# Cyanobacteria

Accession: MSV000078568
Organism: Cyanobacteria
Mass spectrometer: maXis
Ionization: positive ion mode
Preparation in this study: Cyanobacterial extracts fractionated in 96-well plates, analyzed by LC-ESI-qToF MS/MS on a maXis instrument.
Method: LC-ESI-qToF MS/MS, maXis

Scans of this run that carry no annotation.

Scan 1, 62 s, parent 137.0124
strong (>30%): 116.0049 106.9993 97.9939
medium (5-30%): 134.9792 131.0056 126.0098 125.0096 123.9921 123.0026 122.0003 116.9107 114.9865 111.0448 110.9924 109.0079 107.9976 107.0629 105.9770 102.9314 99.9886 98.9921 90.9584
weak (<5%): 135.0462 134.9184 124.9638 119.9141 116.9968 101.0142 75.9246

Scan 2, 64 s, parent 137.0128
strong (>30%): 116.0042 106.9983 97.9941
medium (5-30%): 134.9202 131.0087 128.0168 125.0089 123.9446 118.0172 117.0011 116.9161 114.9867 109.0084 108.0145 107.9972 107.0809 106.8570 100.9162 100.0065 99.9886 97.9277 90.9831 90.0080 58.0350

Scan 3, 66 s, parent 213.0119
strong (>30%): 146.0052 137.0000 106.9996 97.9954
medium (5-30%): 197.1106 191.1407 181.0046 179.9512 177.0053 176.0070 171.9867 147.0010 143.9944 140.0620 139.1567 137.9994 135.0854 135.0507 134.9758 125.9847 125.0133 119.9971 118.9291 116.0055 98.9861 90.9830 83.9688

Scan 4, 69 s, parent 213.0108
strong (>30%): 146.0068 137.0002
medium (5-30%): 176.0085 150.9521 116.0048 107.0007 97.9941
weak (<5%): 180.9834 151.1111 147.0049 143.0337 137.9994 135.0513 128.0393 125.0083 118.0951 117.0054 115.9808 91.9767

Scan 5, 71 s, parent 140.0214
strong (>30%): 116.0029 106.9986 97.9940
medium (5-30%): 133.0005 126.9899 125.0124 124.9898 122.1082 121.0393 119.0183 118.0000 117.0017 110.0060 109.0067 107.9970 101.0003 100.0047 99.9862 98.9918 69.0423
weak (<5%): 131.0042 125.9670 123.9337 123.0446 119.9734 115.0077 111.0910 98.9546 95.9741 92.9758 89.9817

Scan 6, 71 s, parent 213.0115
strong (>30%): 176.0082 146.0063 137.0007 97.9945
medium (5-30%): 211.0978 188.0199 185.9453 182.9729 177.0003 174.0048 170.9238 153.0182 150.9498 147.0031 146.9785 143.9922 142.0240 140.0717 138.9293 137.9974 136.8866 135.0533 131.8301 116.0043 110.9935 108.0909 106.9991 89.9779

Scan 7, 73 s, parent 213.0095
strong (>30%): 137.0008 106.9998
medium (5-30%): 200.9602 176.0075 147.0014 146.0066 138.0002 136.9774 116.0042 97.9945
weak (<5%): 179.9648 177.0055 166.0876 143.1099 135.0532 134.9561 116.9796 107.9978

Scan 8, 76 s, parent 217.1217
strong (>30%): 146.0062 137.9995 137.0003
medium (5-30%): 215.0896 206.9259 178.9598 178.0053 177.0048 176.0051 168.9133 162.9743 158.0116 150.9523 148.0040 147.0039 140.9943 138.9986 137.1297 134.9523 122.9895 118.9448 118.0022 116.9991 116.0052 108.9949 108.9140 107.0004 103.1073 98.9685 97.9952

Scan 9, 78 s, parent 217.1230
strong (>30%): 146.0061 137.0005 97.9926
medium (5-30%): 203.9833 201.0083 179.9569 178.9436 177.0049 176.0083 168.0762 159.0414 152.9296 151.1015 150.9425 147.0041 142.8173 141.1171 140.9958 138.9943 137.9973 134.9594 125.0128 120.9914 116.9990 116.0036 110.0071 107.9958 106.9976 99.9907 98.9893 70.9521
weak (<5%): 185.9299 181.9943 169.9702 165.0377 148.0033

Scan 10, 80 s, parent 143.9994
strong (>30%): 136.9997 123.9892 116.0050 114.9850 106.9987 105.9795 97.9929
medium (5-30%): 138.9760 138.0017 134.9177 132.9910 132.0013 124.9893 122.9937 116.9752 116.9093 114.8923 113.9888 107.9770 104.9787 101.9886 100.1103 98.9683 97.9662 89.9790

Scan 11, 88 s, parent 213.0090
strong (>30%): 146.0065 137.0005
medium (5-30%): 205.0205 184.0188 177.0081 176.0092 147.0022 141.0909 137.9978 135.0542 118.9726 116.0054 107.9977 107.0015 97.9953
weak (<5%): 173.9420 152.9871 151.8190 148.1630 148.0031 125.0684 89.9741

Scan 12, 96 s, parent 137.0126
strong (>30%): 116.0045 106.9986 97.9937
medium (5-30%): 134.9200 131.9993 130.9952 128.0079 125.0074 123.9865 117.0012 116.0369 114.9838 110.9946 109.0104 107.9967 107.9069 106.9765 106.9621 105.9753 100.0027 98.9898 90.9832
weak (<5%): 119.9996 119.9342 107.9607 102.9489 93.1045

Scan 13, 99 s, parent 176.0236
strong (>30%): 146.0051 137.0000 116.0041 106.9994 97.9941
medium (5-30%): 165.1758 147.0043 140.0080 138.9996 138.9503 137.9987 134.9545 125.0083 108.9949 107.9948 101.0009 98.9914 53.0830
weak (<5%): 164.9610 158.9668 153.9699 136.9192 111.1078 110.1303 108.1137 102.9517 99.9847 48.0064

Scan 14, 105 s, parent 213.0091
strong (>30%): 176.0095 146.0072 137.0011
medium (5-30%): 194.9764 191.0612 177.0066 174.9753 169.1279 158.0165 147.0050 137.9973 135.0543 134.9839 116.9732 116.0044 106.9982 105.0666 97.9949

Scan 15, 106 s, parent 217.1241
strong (>30%): 146.0075 137.0006
medium (5-30%): 178.9463 177.0060 176.0076 147.0061 140.9925 138.9961 137.9986 137.0823 134.9553 116.0043 106.9998 97.9940
weak (<5%): 201.0060 179.0052 178.0054 169.1565 159.0058 158.9185 158.0066 155.9743 150.0002 149.0025 148.0005 140.0004 135.0533 125.0128 124.9772 119.0118 117.0019 108.9929 107.9978 98.9985

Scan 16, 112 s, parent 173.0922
strong (>30%): 146.0063 137.0009 116.0030 106.9994 97.9937
medium (5-30%): 158.1215 157.0198 155.0162 150.0147 146.1086 143.9731 139.9750 135.1180 134.9427 132.0044 126.0116 125.9647 116.1073 113.0355 111.9948
weak (<5%): 156.9627 153.9921 130.0060

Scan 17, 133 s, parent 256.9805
strong (>30%): 178.9465 134.9561
medium (5-30%): 216.0420 200.1034 197.9835 196.9557 195.9167 180.9456 176.9501 162.9724 147.1328 62.0455
weak (<5%): 255.0694 254.9636 212.9660 198.9564 197.1471 190.0556 187.9870 181.9512 180.1063 179.9511 164.9277 152.9605 149.1347 147.9523 140.1163 135.9556 135.8929 134.8544 132.9591 123.0423 117.0894 114.1257 101.9203 97.9395

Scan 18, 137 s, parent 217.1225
strong (>30%): 146.0053 137.0004
medium (5-30%): 215.0916 200.9913 198.9706 179.1861 178.9442 177.0049 176.0069 173.0980 167.0534 159.0037 155.0138 152.9320 150.0050 148.0013 147.0048 140.9977 138.9978 137.9986 137.0341 136.0515 134.9555 133.9200 117.9676 116.0053 107.9970 107.0000 98.9984 97.9951
weak (<5%): 159.9613 146.0365

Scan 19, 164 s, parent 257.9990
strong (>30%): 178.9453 134.9547
medium (5-30%): 256.2945 256.2631 254.9517 242.0862 240.1578 237.0988 228.1267 219.1243 212.9465 207.1723 205.0918 197.9681 196.9559 190.1708 187.1420 179.9601 179.0661 163.9782 162.9709 152.9639 151.9416 150.9473 145.1167 139.0066 135.9590 135.8894 135.0809 133.9084 133.1013 130.0854 113.0926 111.0804 106.9290 95.9662

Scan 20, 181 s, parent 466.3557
strong (>30%): 430.2946 412.2827
medium (5-30%): 449.3104 448.3047 431.2993 414.2923 413.2888 338.2512 337.2520 295.2358
weak (<5%): 450.3187 447.2452 432.3014 431.0845 378.4088 336.9405 320.2462 319.2397 308.9057 302.1711 283.2376 265.0992 239.1783 237.1696 227.1901 227.1419 213.1646 201.1381 185.1262 184.1000 183.1169 172.1228 171.1242 159.1143 158.0866 107.0849

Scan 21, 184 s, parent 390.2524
strong (>30%): 388.2091 368.9489 354.0334 352.6941 352.1635 349.6954 347.0914 342.1923 340.8976 336.8931 333.6862 327.9389 322.1648 313.0849 311.1721 310.9663 309.1753 282.9899 274.1841 262.1007 259.1704 235.0871 227.1884 227.1572 219.1541 215.9340 211.0777 208.9463 195.1183 187.1559 177.8540 157.1023 149.0200 139.0302 136.9752 123.8850

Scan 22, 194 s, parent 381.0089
strong (>30%): 332.9713 330.9737
medium (5-30%): 378.9716 378.3621 365.3791 335.9839 334.9713 334.0350 333.9753 331.9773 304.9994 295.3484 286.9709 284.9751 272.1346 255.9650 248.9680 247.9711 243.9758 242.9201 241.9254 229.9668 227.9508 226.9531 225.9547 211.9473 186.9585 185.9651 184.9577 176.0193 174.0445 158.0490 147.0194 117.1282 107.9957 106.9991

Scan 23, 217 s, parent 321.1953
strong (>30%): 240.9853 180.9835 162.9725
medium (5-30%): 319.1541 301.1778 279.1594 277.2175 259.0006 247.1289 244.9850 243.2087 242.9901 241.9955 209.0671 184.9759 182.9837 181.9916 179.9595 164.9700 163.9733
weak (<5%): 319.2334

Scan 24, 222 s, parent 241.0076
strong (>30%): 180.9839 162.9721
medium (5-30%): 212.0821 211.0602 210.0639 209.0527 201.1042 198.9944 194.1187 183.0995 181.1174 178.0769 176.9791 171.0929 164.9599 163.9727 155.1006 155.0708 116.9732 109.0656

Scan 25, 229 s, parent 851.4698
strong (>30%): 438.1943 437.1932
medium (5-30%): 807.9968 773.8011 738.6888 707.9827 672.7926 626.8958 563.9839 560.7886 554.9551 455.1714 440.2061 439.2011 402.8721 397.8705 376.1433 324.2791 308.2263 303.2120 268.0723 247.1382
weak (<5%): 228.1294

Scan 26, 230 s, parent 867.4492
strong (>30%): 454.1709 453.1684
medium (5-30%): 865.3712 832.1726 817.9044 797.8290 756.7014 747.3959 740.7348 646.6825 606.6661 565.9802 542.8694 525.2821 456.1650 455.1626 438.2111 361.2291

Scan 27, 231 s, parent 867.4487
strong (>30%): 453.1662
medium (5-30%): 455.1674 454.1685
weak (<5%): 791.8813 791.8030 776.7879 677.7626 649.9712 633.4103 456.1663 455.2223 453.1071 437.1816 344.2161 334.3806 331.8452 316.3080 226.9470 135.0347 133.9753

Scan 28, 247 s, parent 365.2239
strong (>30%): 363.1545 339.9029 326.1317 290.1765 286.3160 286.1864 285.1774 278.8872 274.1909 271.8889 251.2023 251.1044 206.8918 203.8515 196.0732 195.1074 158.9611 157.0850

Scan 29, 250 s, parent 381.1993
strong (>30%): 379.2408 378.3004 378.2238 364.2050 363.2447 336.8709 330.9689 325.1474 323.0943 322.9226 321.9185 320.9301 308.1045 305.2813 305.0728 302.1425 302.0352 295.1972 278.9203 258.2934 241.8793 235.1525 233.9564 231.9061 228.9696 220.9285 207.0577 172.8783 169.0815 166.0929 158.0442 125.0552

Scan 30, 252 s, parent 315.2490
strong (>30%): 313.3139 313.2143 295.0581 293.0480 277.1747 275.1143 275.0581 265.0993 264.9697 257.1049 253.1441 240.9891 237.1545 236.9338 236.0340 235.9698 235.0496 232.1305 230.9615 230.8798 226.0458 197.0804 196.9491 189.0804 183.1454 180.9810 178.9173 178.8348 175.0123 174.9544 165.9852 162.9701 153.0257 121.1009 101.0071 51.0539

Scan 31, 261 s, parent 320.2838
strong (>30%): 240.9850 162.9729
medium (5-30%): 318.2367 318.1648 318.1204 311.2590 301.2151 297.0536 290.9115 280.8972 279.0457 278.0359 277.1937 277.1671 268.2608 258.9839 255.9502 250.9757 245.1674 245.0303 244.2677 243.2485 241.9921 241.1700 232.1297 225.0468 219.1535 202.1267 182.9860 182.9644 180.9856 165.1089 164.9694 160.0894 136.0702 115.0694

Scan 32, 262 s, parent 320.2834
strong (>30%): 318.2345 240.9851 162.9724
medium (5-30%): 317.9911 299.1809 284.8942 282.2599 275.0575 274.1703 272.0260 262.0518 258.0785 250.9822 248.0022 245.1147 243.9103 242.9913 242.2859 241.9882 239.9850 223.0273 207.1432 205.9933 203.9987 203.1298 194.1156 180.9850 176.0059 171.0953 169.1070 165.1193 164.9685 164.0648 152.0323 150.1170 147.9377

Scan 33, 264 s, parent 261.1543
strong (>30%): 259.2818 259.2054 258.2774 257.1844 257.1365 251.2033 247.2226 244.9685 243.1745 242.2691 241.2201 241.1057 239.0120 220.1095 219.9796 219.0998 217.0817 214.1069 203.0676 201.1182 197.9719 186.1443 184.0287 182.9432 179.9602 178.9455 162.9695 151.1087 149.1376 135.1203 135.0532 130.0865 129.9925 122.9033 115.0824 96.0267

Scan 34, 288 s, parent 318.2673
strong (>30%): 180.9856 162.9721
medium (5-30%): 316.3007 316.2289 315.2327 303.2156 302.8934 301.2124 295.1058 286.9677 280.2330 279.2259 277.2176 273.0318 269.8414 256.7219 242.9799 241.9889 240.9843 239.9762 239.3015 238.9445 236.1623 229.0749 217.9742 212.9003 190.9402 179.9658 175.1043 169.0866 168.0737 163.1360 148.9053

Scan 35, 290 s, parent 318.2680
strong (>30%): 240.9853 162.9738
medium (5-30%): 316.2268 316.1875 316.1556 315.2245 307.1161 300.0734 295.0577 290.7863 288.1655 272.7061 269.0995 258.9715 257.9700 257.2002 255.8964 250.9068 242.9832 234.9067 222.1545 202.2572 198.1487 197.0181 191.2262 183.9513 181.9794 180.9818 173.1346 169.0269 165.2141 164.9967 135.1179 121.0985 107.0814

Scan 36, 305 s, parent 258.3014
strong (>30%): 256.2935 256.2616 256.1862 230.2539 219.0919 217.0902 197.9777 195.9974 182.9475 179.9590 159.1467
medium (5-30%): 255.2219 244.0752 241.1798 239.1750 238.9473 229.1047 228.0846 214.9463 204.1324 197.0800 196.9571 189.0417 185.0650 181.9524 178.9448 172.0730 162.9706 126.8642 123.1152 119.0877

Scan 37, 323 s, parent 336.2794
strong (>30%): 206.1137
medium (5-30%): 334.2310 318.2372 258.2758 207.1176 164.1047
weak (<5%): 319.2541 306.2311 305.0724 293.2103 290.9325 280.2577 277.0617 273.0054 263.2165 258.9252 257.9792 250.9321 245.2303 209.1303 208.1242 203.1130 201.1296 197.9664 194.1141 193.1245 192.0973 187.1095 157.1022 136.0821 133.0647 126.0296 122.0554 111.0805 101.0122 94.0226

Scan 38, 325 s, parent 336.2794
strong (>30%): 206.1142
medium (5-30%): 334.2036 323.9282 321.9397 321.2758 302.2495 297.0921 295.0853 293.2080 293.1705 293.1330 275.9863 263.2396 261.1349 259.2849 258.2753 250.8471 237.1175 235.0504 228.0936 207.1170 205.9651 203.1018 199.9713 192.0998 189.0228 181.1255 179.9643 166.9969 164.1033 157.1023 152.9591 141.0935 129.9844 111.0281 108.0413

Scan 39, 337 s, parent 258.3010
strong (>30%): 256.3037 256.2653 240.2699 235.7954 231.1549 225.1399 224.2032 220.9845 220.1037 219.9532 219.1061 218.9361 217.0817 211.1354 197.9685 196.9565 196.1398 188.9817 185.1492 183.0779 181.0880 180.9621 179.9658 178.9446 173.1006 168.9572 167.0534 165.0505 162.9756 141.0911 134.9572 132.9935 119.9581 116.0559 109.0968 105.0687

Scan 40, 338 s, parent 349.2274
strong (>30%): 347.2552 347.2072 347.1397 321.2403 320.8944 315.1131 310.9827 308.9014 303.1707 288.9282 284.9519 279.1230 275.0218 274.1380 271.2000 269.9593 264.9308 263.1199 261.0771 261.0482 252.2013 251.1310 239.0523 238.0993 235.1329 216.9237 216.0394 215.0634 204.9810 197.9110 191.1136 179.8956 174.9017 136.9659 134.9771 79.0464
